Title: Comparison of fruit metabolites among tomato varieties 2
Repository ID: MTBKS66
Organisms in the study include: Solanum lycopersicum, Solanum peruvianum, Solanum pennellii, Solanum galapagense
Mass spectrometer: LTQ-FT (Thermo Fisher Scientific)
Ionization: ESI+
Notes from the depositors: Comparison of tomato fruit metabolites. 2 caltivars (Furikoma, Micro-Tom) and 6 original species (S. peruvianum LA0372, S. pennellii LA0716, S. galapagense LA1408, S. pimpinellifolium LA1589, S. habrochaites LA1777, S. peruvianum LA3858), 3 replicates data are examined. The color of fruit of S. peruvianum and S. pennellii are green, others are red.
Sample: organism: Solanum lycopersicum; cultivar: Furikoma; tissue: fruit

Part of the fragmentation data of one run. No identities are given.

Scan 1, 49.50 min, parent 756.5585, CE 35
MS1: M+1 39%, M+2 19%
500.368 100
478.428 35
496.297 32
599.516 25
711.151 18
665.698 18
707.434 17
737.485 13
739.708 13
335.278 12
594.815 12
605.412 11
575.484 9
477.350 9

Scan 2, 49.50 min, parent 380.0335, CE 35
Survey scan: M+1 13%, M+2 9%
311.887 100

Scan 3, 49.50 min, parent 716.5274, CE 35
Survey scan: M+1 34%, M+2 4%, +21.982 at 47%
575.452 100

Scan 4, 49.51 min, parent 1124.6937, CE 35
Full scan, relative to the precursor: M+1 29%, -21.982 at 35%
1066.630 100
1106.621 25
1065.714 17
995.531 7
1096.510 4
1038.477 4
1105.817 4
1067.585 3

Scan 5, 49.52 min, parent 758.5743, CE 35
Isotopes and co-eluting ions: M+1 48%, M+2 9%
502.342 100
478.272 46
496.277 40
617.322 24
500.443 22
575.228 16
573.395 13
597.382 12
405.102 10
520.366 10
635.844 6
319.394 5
465.659 4
443.237 4

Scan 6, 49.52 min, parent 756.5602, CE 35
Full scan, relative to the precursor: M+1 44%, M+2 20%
500.306 100
496.425 99
478.418 74
615.703 48
559.173 46
575.591 27
573.326 25
738.292 24
448.397 23
617.164 21
518.327 20
697.464 18
504.235 15
715.499 13

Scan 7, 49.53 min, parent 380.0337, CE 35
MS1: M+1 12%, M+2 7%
311.928 100

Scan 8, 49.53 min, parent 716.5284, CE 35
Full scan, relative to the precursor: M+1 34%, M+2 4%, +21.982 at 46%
575.422 100

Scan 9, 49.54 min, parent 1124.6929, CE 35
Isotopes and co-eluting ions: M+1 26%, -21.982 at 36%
1065.638 100
1066.581 83
1105.602 23
1106.584 22
994.602 8
995.565 5
1095.588 4
1038.658 3
1096.601 3
1037.683 3

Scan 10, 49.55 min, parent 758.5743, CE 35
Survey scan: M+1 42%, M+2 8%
502.413 100
496.257 96
478.190 64
520.132 25
617.240 23
575.453 20
573.047 12
479.251 9
600.418 7

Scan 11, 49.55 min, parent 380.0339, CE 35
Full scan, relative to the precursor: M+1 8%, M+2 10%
311.915 100

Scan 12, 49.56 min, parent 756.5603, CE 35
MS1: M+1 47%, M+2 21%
496.393 100
478.251 92
500.362 81
605.385 42
615.332 42
599.467 27
345.298 22
331.293 15
594.344 13
638.397 13
628.221 12
606.201 11
478.905 10
712.105 8
